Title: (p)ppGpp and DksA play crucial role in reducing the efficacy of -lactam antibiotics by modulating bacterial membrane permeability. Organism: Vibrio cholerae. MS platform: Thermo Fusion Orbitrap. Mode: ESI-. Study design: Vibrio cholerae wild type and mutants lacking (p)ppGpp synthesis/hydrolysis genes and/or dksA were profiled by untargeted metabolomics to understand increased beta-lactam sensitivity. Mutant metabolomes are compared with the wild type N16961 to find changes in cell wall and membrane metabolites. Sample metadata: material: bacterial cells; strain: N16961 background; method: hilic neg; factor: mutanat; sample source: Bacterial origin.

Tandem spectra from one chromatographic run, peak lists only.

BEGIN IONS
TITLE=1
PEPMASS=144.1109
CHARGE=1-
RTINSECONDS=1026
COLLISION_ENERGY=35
144.110 999
61.988 925
77.305 744
51.124 699
104.652 679
101.134 673
52.495 640
120.724 639
126.541 635
70.357 611
66.220 566
END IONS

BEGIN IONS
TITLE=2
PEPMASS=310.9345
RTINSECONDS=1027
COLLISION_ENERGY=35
59.013 999
251.160 403
58.009 379
97.881 329
152.078 324
268.899 324
60.056 315
64.092 306
164.147 299
73.040 293
76.086 284
END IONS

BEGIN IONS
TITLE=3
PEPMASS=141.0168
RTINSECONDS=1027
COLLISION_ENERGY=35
59.014 999
78.918 15
END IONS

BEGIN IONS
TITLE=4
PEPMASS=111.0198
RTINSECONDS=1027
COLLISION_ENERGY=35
111.020 999
69.039 724
63.079 705
52.912 658
85.003 639
END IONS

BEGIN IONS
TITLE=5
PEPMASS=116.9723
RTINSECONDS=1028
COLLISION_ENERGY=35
59.013 999
75.008 387
57.033 315
111.107 283
79.956 276
END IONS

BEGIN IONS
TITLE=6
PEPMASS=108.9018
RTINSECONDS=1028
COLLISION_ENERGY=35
81.063 999
90.089 956
107.009 937
84.121 875
93.101 799
52.983 787
END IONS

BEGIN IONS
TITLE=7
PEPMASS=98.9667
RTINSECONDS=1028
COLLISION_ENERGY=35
60.993 999
59.013 701
71.970 424
62.081 379
END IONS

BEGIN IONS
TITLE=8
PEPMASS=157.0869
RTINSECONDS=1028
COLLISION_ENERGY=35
59.014 999
END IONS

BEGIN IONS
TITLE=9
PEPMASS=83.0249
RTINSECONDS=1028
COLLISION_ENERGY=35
83.024 999
80.661 920
53.994 787
53.189 769
76.856 731
56.961 714
67.650 710
END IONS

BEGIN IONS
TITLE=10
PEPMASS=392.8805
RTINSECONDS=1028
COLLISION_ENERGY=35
59.013 999
156.991 432
150.011 333
153.929 313
280.782 299
203.128 296
86.950 282
60.006 279
218.055 270
57.983 253
END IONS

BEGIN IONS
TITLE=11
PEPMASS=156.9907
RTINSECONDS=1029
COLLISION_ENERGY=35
59.014 999
END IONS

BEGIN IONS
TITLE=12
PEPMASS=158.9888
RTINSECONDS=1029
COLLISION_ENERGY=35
59.014 999
60.017 50
61.018 47
96.924 19
83.025 18
84.878 18
140.853 18
END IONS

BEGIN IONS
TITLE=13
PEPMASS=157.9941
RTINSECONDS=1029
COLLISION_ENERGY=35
59.014 999
60.017 300
65.998 21
148.813 21
127.125 20
66.074 18
END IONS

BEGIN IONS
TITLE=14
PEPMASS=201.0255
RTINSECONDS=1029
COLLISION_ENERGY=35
59.014 999
57.039 85
58.082 84
52.967 84
END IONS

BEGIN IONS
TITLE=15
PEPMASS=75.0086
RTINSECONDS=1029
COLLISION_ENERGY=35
75.008 999
69.765 310
69.152 309
68.409 261
END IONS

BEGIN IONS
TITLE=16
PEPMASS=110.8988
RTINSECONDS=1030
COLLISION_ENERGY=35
58.764 999
60.786 990
67.361 989
51.157 962
93.016 915
82.098 913
106.274 910
54.089 890
END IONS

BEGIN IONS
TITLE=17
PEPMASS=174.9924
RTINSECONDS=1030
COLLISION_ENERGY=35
59.014 999
55.541 208
144.977 206
58.341 198
125.210 192
77.294 188
52.257 187
57.309 185
63.746 184
100.595 180
141.246 179
59.893 176
107.386 174
END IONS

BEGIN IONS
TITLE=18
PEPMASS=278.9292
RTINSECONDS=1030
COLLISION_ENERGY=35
59.013 999
245.915 194
117.009 191
85.064 187
END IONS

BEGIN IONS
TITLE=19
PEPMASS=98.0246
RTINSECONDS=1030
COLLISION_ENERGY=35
88.537 999
75.244 949
92.599 920
64.970 879
61.419 859
71.207 791
61.711 760
END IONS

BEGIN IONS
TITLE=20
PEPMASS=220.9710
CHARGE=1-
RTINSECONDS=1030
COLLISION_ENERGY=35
59.013 999
166.982 859
203.206 634
133.160 586
63.941 440
138.133 429
END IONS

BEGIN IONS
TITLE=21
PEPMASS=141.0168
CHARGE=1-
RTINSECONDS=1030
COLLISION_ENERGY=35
59.014 999
78.918 23
END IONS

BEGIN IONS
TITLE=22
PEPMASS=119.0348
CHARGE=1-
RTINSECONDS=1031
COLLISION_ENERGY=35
59.014 999
END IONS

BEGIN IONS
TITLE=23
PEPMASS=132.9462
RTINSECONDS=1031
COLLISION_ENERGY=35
59.014 999
83.395 170
51.183 169
61.745 155
67.141 154
99.563 146
63.311 141
END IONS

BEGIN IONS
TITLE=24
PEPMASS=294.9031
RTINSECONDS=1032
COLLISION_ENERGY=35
59.014 999
194.060 114
135.924 106
58.983 103
END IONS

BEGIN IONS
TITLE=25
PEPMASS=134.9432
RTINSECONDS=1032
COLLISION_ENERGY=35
59.013 999
116.967 295
55.052 268
51.966 261
73.909 254
61.052 235
END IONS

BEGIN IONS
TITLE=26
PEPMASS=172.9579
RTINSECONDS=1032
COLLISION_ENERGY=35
154.947 999
78.189 546
108.168 544
55.790 534
165.484 511
94.638 468
117.507 464
93.670 462
87.691 460
63.420 457
100.752 448
END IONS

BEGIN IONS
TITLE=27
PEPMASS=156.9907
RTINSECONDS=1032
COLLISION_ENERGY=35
59.014 999
END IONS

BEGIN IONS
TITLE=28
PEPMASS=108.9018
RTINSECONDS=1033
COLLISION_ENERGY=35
63.294 999
90.242 885
51.342 873
51.123 805
58.022 776
78.639 759
71.226 746
77.175 732
57.009 720
65.423 714
72.558 705
END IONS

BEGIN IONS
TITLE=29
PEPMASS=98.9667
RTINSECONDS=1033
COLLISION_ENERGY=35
60.993 999
59.013 417
62.808 182
62.865 180
70.551 164
END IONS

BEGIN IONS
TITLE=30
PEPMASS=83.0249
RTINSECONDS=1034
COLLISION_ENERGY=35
83.025 999
51.722 763
63.139 729
END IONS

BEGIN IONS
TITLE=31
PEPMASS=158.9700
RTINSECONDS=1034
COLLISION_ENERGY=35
59.014 999
61.018 38
60.017 32
149.989 22
124.985 22
149.983 19
149.976 19
100.116 18
99.999 18
101.886 16
END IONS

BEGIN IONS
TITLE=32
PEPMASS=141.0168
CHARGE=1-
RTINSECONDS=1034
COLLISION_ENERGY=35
59.014 999
78.918 12
END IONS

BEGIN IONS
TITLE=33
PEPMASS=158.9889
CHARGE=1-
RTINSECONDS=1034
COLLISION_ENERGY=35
59.014 999
61.018 56
60.017 28
60.993 25
85.080 20
140.851 19
55.069 17
102.993 17
76.022 16
76.025 16
76.900 16
156.072 16
END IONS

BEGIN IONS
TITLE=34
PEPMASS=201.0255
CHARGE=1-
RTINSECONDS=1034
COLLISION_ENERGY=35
59.014 999
143.145 106
138.870 91
69.981 84
END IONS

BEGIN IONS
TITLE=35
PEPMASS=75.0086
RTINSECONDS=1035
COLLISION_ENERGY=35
75.008 999
58.537 296
55.557 288
END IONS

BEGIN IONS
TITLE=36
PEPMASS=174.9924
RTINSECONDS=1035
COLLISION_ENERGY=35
59.013 999
159.047 217
80.513 215
53.323 213
82.559 210
164.483 210
71.718 190
60.881 190
76.096 178
69.130 177
90.492 172
END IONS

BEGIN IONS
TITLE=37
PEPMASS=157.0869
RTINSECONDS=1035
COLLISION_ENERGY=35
59.014 999
END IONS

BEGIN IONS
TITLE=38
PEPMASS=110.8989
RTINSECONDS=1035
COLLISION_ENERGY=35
92.183 999
84.784 961
57.387 941
70.839 893
85.492 891
97.876 859
94.705 850
84.163 795
END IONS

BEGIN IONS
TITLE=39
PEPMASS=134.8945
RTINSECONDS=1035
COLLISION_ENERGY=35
59.013 999
134.894 578
66.830 452
69.325 438
120.459 430
87.765 420
57.447 410
50.372 393
END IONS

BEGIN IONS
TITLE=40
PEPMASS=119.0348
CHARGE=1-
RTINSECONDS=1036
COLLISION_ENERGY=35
59.014 999
END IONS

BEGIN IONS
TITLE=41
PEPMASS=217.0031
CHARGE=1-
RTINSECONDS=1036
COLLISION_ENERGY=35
59.014 999
174.992 303
217.002 54
93.865 53
END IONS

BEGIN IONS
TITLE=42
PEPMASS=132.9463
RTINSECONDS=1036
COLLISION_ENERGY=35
59.014 999
68.030 171
109.090 163
98.647 158
END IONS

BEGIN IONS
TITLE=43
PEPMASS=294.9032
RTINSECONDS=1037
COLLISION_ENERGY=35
59.014 999
156.991 137
260.976 102
122.984 98
181.063 86
END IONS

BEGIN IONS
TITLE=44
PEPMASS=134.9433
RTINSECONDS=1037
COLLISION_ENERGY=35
59.013 999
82.995 542
96.969 536
113.978 483
END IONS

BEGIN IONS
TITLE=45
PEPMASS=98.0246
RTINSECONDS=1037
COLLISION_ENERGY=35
86.919 999
90.323 879
79.629 802
51.012 747
68.297 673
END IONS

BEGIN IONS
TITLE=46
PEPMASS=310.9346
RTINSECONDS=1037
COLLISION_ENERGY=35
59.013 999
281.217 322
58.040 310
END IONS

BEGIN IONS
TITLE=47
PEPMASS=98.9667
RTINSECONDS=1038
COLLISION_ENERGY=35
60.993 999
59.013 412
85.923 277
92.066 276
END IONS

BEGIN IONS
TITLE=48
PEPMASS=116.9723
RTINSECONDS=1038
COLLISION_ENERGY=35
73.029 999
59.013 804
73.874 337
79.929 321
54.032 320
END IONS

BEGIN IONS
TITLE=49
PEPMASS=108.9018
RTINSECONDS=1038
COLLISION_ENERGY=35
63.214 999
55.598 986
69.102 940
66.846 913
END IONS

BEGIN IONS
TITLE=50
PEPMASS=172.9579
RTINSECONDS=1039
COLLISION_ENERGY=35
154.947 999
150.007 492
167.051 403
55.958 379
END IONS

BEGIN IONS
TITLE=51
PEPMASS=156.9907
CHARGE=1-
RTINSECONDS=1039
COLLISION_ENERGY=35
59.014 999
END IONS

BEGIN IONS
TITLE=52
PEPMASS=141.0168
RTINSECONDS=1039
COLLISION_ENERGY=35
59.014 999
78.918 11
END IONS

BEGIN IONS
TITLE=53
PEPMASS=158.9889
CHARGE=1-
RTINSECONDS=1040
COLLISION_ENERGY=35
59.014 999
61.018 60
60.017 26
60.993 24
54.011 21
END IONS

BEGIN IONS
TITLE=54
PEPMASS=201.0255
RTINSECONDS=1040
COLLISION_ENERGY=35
59.014 999
173.914 94
79.870 84
101.066 78
83.004 75
END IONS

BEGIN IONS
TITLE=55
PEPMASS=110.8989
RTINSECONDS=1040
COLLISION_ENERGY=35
60.928 999
75.966 741
58.077 629
END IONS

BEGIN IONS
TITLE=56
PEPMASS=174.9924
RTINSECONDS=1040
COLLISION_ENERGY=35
59.014 999
170.796 206
132.981 172
83.013 160
END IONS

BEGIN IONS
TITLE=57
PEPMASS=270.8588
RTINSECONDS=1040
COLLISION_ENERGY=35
173.543 999
247.853 381
66.357 379
132.521 366
59.013 331
66.149 328
194.408 312
62.542 310
261.494 308
214.743 306
216.536 299
238.218 296
END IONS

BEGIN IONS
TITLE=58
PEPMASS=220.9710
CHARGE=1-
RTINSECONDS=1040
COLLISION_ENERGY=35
59.013 999
78.918 689
79.049 630
199.213 596
60.965 563
91.081 483
66.913 465
END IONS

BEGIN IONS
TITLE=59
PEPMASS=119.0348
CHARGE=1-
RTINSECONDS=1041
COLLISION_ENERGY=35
59.014 999
END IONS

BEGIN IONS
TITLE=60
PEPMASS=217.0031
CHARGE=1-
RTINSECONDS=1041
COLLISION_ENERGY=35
59.014 999
174.992 227
66.076 51
64.060 49
END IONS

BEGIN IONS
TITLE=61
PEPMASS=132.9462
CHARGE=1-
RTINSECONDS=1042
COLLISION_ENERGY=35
59.014 999
62.007 172
107.976 166
79.981 158
END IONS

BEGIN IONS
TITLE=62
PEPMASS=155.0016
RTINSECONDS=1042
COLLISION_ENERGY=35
59.014 999
76.970 19
END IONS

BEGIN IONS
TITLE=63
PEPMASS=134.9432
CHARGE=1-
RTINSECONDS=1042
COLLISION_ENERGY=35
59.013 999
108.458 553
66.383 533
66.733 532
90.173 459
117.501 431
53.566 414
76.027 409
71.471 387
END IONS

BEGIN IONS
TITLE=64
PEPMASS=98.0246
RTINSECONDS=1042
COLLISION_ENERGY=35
62.937 999
70.270 883
54.715 881
63.322 871
86.731 826
77.662 801
89.360 760
66.565 711
END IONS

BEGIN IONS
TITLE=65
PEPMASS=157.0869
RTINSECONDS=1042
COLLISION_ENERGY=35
59.014 999
END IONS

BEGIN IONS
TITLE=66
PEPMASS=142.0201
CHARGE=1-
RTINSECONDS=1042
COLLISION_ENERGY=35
59.014 999
60.017 194
86.069 69
115.092 57
131.841 56
126.943 56
END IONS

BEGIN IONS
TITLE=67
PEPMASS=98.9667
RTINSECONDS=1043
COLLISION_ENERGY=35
60.993 999
50.360 282
59.612 237
65.232 232
67.430 231
87.184 230
68.076 229
END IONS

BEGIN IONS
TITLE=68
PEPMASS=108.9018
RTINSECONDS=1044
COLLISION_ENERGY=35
70.997 999
58.345 933
75.854 916
100.283 858
END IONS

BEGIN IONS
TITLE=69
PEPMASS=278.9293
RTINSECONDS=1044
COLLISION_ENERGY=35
59.014 999
77.385 221
120.431 199
95.728 194
183.410 190
204.556 183
99.541 178
64.764 178
134.560 177
135.584 176
73.975 175
247.625 173
99.568 169
END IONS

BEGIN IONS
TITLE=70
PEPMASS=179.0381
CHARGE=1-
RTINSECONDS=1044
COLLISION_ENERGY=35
59.014 999
82.634 63
123.269 49
END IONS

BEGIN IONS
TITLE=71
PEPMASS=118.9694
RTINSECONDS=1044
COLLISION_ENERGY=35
59.014 999
END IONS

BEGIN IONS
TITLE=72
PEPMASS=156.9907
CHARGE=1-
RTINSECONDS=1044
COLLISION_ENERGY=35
59.014 999
END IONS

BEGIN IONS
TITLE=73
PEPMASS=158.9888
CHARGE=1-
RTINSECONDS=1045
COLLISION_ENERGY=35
59.014 999
61.018 38
60.017 27
118.127 18
50.996 18
123.861 18
86.943 18
END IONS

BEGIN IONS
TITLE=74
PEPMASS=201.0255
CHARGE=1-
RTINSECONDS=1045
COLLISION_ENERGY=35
59.013 999
88.982 119
96.016 116
76.917 114
112.861 103
84.065 102
END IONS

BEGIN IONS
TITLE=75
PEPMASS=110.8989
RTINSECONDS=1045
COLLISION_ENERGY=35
56.455 999
56.546 800
57.363 738
END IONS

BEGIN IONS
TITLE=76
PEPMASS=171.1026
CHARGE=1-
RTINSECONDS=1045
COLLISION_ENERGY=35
171.102 999
63.079 783
END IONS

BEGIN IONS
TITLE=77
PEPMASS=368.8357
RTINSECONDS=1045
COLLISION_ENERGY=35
159.103 999
174.003 989
306.216 926
317.980 922
307.208 872
201.799 830
END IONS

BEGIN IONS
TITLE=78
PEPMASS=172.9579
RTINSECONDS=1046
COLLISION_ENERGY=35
154.946 999
52.823 481
140.224 473
97.472 452
59.566 447
69.022 399
61.217 398
92.542 398
71.693 391
53.340 374
END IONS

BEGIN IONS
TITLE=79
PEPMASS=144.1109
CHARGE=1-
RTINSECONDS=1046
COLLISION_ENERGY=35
61.988 999
59.013 808
108.643 540
132.747 536
79.385 520
109.383 508
69.025 462
65.112 445
58.569 410
END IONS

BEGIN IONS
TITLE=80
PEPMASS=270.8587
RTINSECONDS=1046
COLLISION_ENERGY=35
173.555 999
150.000 923
149.975 578
54.347 537
51.007 504
80.455 491
110.547 490
66.779 488
78.137 453
END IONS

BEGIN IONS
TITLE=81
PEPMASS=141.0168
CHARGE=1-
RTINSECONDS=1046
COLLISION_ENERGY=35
59.014 999
78.918 14
END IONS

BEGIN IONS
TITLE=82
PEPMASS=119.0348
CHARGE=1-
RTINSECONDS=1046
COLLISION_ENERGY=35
59.014 999
END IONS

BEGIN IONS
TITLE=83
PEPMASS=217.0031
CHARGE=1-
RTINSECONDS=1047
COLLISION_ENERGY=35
59.013 999
174.992 272
217.003 89
87.863 42
END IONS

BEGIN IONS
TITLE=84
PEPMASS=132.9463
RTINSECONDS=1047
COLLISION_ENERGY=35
59.013 999
122.068 176
55.929 165
87.962 163
84.898 161
END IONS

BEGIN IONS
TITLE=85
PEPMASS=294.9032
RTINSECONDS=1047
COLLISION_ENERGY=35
59.014 999
167.026 119
283.221 107
66.082 106
273.334 104
60.990 99
156.990 99
84.030 97
248.018 96
73.069 92
72.983 90
146.914 89
278.843 83
259.076 83
END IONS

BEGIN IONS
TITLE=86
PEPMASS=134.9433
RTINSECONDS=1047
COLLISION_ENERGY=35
59.013 999
89.028 513
68.948 450
107.036 386
END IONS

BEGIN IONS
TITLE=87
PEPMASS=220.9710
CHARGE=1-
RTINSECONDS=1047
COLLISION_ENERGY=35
59.013 999
166.983 888
218.769 400
77.031 370
53.959 349
END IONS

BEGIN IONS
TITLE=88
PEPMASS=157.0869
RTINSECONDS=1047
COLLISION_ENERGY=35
59.014 999
END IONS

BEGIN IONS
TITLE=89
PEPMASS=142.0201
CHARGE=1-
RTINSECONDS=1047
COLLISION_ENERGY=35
59.014 999
60.017 198
64.962 56
72.069 50
69.982 50
END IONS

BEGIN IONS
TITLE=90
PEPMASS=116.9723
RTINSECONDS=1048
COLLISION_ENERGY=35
59.013 999
50.899 290
73.029 277
75.008 224
END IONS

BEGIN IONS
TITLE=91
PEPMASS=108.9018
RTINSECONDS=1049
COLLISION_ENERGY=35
103.172 999
87.811 981
102.731 954
70.712 896
80.519 857
92.219 791
END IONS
